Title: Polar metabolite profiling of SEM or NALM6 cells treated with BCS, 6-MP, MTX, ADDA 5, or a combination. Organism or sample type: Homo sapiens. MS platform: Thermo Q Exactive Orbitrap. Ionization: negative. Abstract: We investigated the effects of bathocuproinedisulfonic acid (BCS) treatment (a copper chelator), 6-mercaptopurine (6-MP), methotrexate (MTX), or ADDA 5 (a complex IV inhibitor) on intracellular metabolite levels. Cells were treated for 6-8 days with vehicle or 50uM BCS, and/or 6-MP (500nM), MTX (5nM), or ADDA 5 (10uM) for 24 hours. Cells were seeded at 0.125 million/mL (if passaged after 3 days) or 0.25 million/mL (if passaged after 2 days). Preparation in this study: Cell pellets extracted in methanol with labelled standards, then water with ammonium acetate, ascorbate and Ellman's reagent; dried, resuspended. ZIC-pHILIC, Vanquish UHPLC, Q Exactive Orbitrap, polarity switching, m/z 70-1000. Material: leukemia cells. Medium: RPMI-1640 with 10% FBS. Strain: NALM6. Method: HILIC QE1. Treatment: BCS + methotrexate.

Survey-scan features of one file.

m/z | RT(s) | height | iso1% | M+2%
350.976 | 146 | 1.1e6 | 16 | -
94.030 | 146 | 1.0e6 | - | -
123.020 | 146 | 1.0e6 | - | -
210.041 | 146 | 1.0e6 | - | -
260.029 | 146 | 8.9e5 | 48 | -
123.057 | 146 | 8.7e5 | - | -
139.052 | 146 | 8.6e5 | - | -
373.992 | 146 | 8.3e5 | - | -
428.003 | 146 | 8.3e5 | 21 | 19
93.046 | 146 | 8.2e5 | - | -
260.050 | 146 | 7.8e5 | - | -
229.987 | 146 | 7.6e5 | - | -
140.035 | 146 | 7.5e5 | - | -
117.046 | 146 | 6.5e5 | - | -
290.061 | 146 | 6.4e5 | - | -
253.047 | 146 | 6.4e5 | - | -
333.093 | 146 | 6.4e5 | - | -
364.992 | 146 | 6.3e5 | 20 | -
86.025 | 146 | 6.1e5 | - | -
111.057 | 146 | 5.9e5 | - | -
119.025 | 146 | 5.9e5 | - | -
222.000 | 146 | 5.6e5 | - | -
157.087 | 146 | 5.5e5 | - | -
342.989 | 146 | 5.5e5 | - | -
347.035 | 146 | 5.3e5 | - | -
229.959 | 146 | 5.2e5 | - | -
126.986 | 146 | 5.1e5 | - | -
272.062 | 146 | 4.9e5 | - | -
362.046 | 146 | 4.7e5 | - | -
426.939 | 146 | 4.5e5 | - | -
197.997 | 146 | 4.3e5 | - | -
242.013 | 146 | 4.3e5 | - | -
366.352 | 146 | 4.1e5 | - | -
351.004 | 146 | 3.7e5 | - | -
242.052 | 146 | 3.5e5 | - | -
256.237 | 146 | 3.4e5 | - | -
136.028 | 146 | 3.4e5 | - | -
182.038 | 146 | 3.4e5 | - | -
278.013 | 147 | 3.2e6 | - | -
560.993 | 147 | 2.2e6 | 28 | 8
